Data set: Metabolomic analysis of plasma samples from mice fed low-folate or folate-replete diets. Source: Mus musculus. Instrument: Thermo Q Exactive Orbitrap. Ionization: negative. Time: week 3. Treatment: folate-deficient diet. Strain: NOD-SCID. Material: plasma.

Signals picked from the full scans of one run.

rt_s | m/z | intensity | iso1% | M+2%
1064 | 355.874 | 4.8e4 | - | -
1064 | 356.886 | 4.4e4 | - | -
1064 | 336.890 | 4.3e4 | - | -
1064 | 646.788 | 4.2e4 | - | -
1064 | 576.806 | 3.9e4 | - | -
1064 | 840.706 | 3.8e4 | - | -
1064 | 311.892 | 3.4e4 | - | -
1064 | 628.774 | 3.4e4 | - | -
1064 | 495.836 | 3.3e4 | - | -
1064 | 397.860 | 3.2e4 | - | -
1064 | 523.821 | 3.2e4 | - | -
1064 | 409.868 | 3.1e4 | - | -
1065 | 114.936 | 8.6e4 | - | -
1065 | 127.898 | 5.3e4 | - | -
1065 | 852.718 | 4.9e4 | - | -
1065 | 779.736 | 4.6e4 | - | -
1065 | 203.835 | 4.5e4 | - | -
1065 | 726.751 | 3.8e4 | - | -
1065 | 587.799 | 3.6e4 | - | -
1065 | 735.757 | 3.3e4 | - | -
1067 | 80.965 | 2.5e5 | - | -
1067 | 841.724 | 5.4e4 | - | -
1067 | 746.751 | 4.6e4 | - | -
1067 | 894.704 | 4.1e4 | - | -
1067 | 620.786 | 3.6e4 | - | -
1067 | 462.850 | 3.2e4 | - | -
1067 | 760.757 | 3.1e4 | - | -
1068 | 125.900 | 1.4e5 | - | -
1068 | 966.018 | 6.5e4 | - | -
1068 | 788.742 | 4.4e4 | - | -
1068 | 845.732 | 3.7e4 | - | -
1069 | 860.052 | 1.9e5 | - | -
1069 | 944.028 | 6.5e4 | - | -
1069 | 792.748 | 6.5e4 | - | -
1069 | 803.407 | 5.8e4 | - | -
1070 | 188.929 | 7.7e4 | - | -
1070 | 93.001 | 4.5e4 | - | -
1072 | 732.095 | 1.9e5 | - | -
1072 | 838.397 | 8.2e4 | - | -
1072 | 898.211 | 7.3e4 | - | -
1072 | 377.984 | 6.0e4 | - | -
1074 | 802.741 | 2.9e5 | - | -
1074 | 121.030 | 2.6e5 | - | -
1074 | 186.973 | 9.6e4 | - | -
1074 | 137.036 | 5.7e4 | - | -
1075 | 895.373 | 1.8e5 | - | -
1075 | 294.921 | 1.5e5 | - | -
1075 | 845.229 | 1.4e5 | - | -
1075 | 162.905 | 1.3e5 | - | -
1075 | 983.677 | 1.3e5 | - | -
1075 | 82.973 | 1.0e5 | - | -
1075 | 122.962 | 9.1e4 | - | -
1075 | 158.989 | 6.6e4 | - | -
1075 | 166.994 | 5.6e4 | - | -
1076 | 190.955 | 2.3e5 | - | -
1076 | 633.297 | 1.7e5 | - | -
1076 | 228.839 | 1.1e5 | - | -
1076 | 122.931 | 1.0e5 | - | -
1076 | 696.775 | 9.1e4 | - | -
1076 | 79.865 | 8.3e4 | - | -
1076 | 686.781 | 7.5e4 | - | -
1076 | 372.894 | 7.1e4 | - | -
1076 | 103.413 | 6.2e4 | - | -
1076 | 394.852 | 6.0e4 | - | -
1076 | 150.963 | 6.0e4 | - | -
1077 | 877.713 | 3.3e5 | - | -
1077 | 970.688 | 2.4e5 | - | -
1077 | 207.954 | 2.4e5 | - | -
1077 | 256.927 | 2.2e5 | - | -
1077 | 296.920 | 1.3e5 | - | -
1077 | 164.978 | 1.2e5 | - | -
1077 | 389.878 | 9.7e4 | - | -
1077 | 99.006 | 8.4e4 | - | -
1077 | 73.728 | 6.6e4 | - | -
1077 | 378.887 | 5.8e4 | - | -
1077 | 478.858 | 4.7e4 | - | -
1078 | 897.710 | 3.4e5 | - | -
1078 | 277.925 | 3.2e5 | - | -
1078 | 908.710 | 2.9e5 | - | -
1078 | 864.724 | 2.7e5 | - | -
1078 | 758.759 | 2.7e5 | - | -
1078 | 482.872 | 2.2e5 | - | -
1078 | 182.989 | 2.1e5 | - | -
1078 | 792.245 | 1.8e5 | - | -
1078 | 237.932 | 1.7e5 | - | -
1078 | 91.640 | 1.6e5 | - | -
1078 | 666.283 | 1.6e5 | - | -
1078 | 362.892 | 1.4e5 | - | -
1078 | 303.910 | 1.4e5 | - | -
1078 | 343.897 | 1.4e5 | - | -
1078 | 654.791 | 1.4e5 | - | -
1078 | 402.885 | 1.1e5 | - | -
1078 | 100.002 | 1.0e5 | - | -
1078 | 803.074 | 9.3e4 | - | -
1078 | 83.726 | 6.6e4 | - | -
1079 | 484.851 | 3.5e5 | - | -
1079 | 295.406 | 2.5e5 | - | -
1079 | 134.973 | 2.5e5 | - | -
1079 | 950.691 | 1.9e5 | - | -
1079 | 480.853 | 1.7e5 | - | -
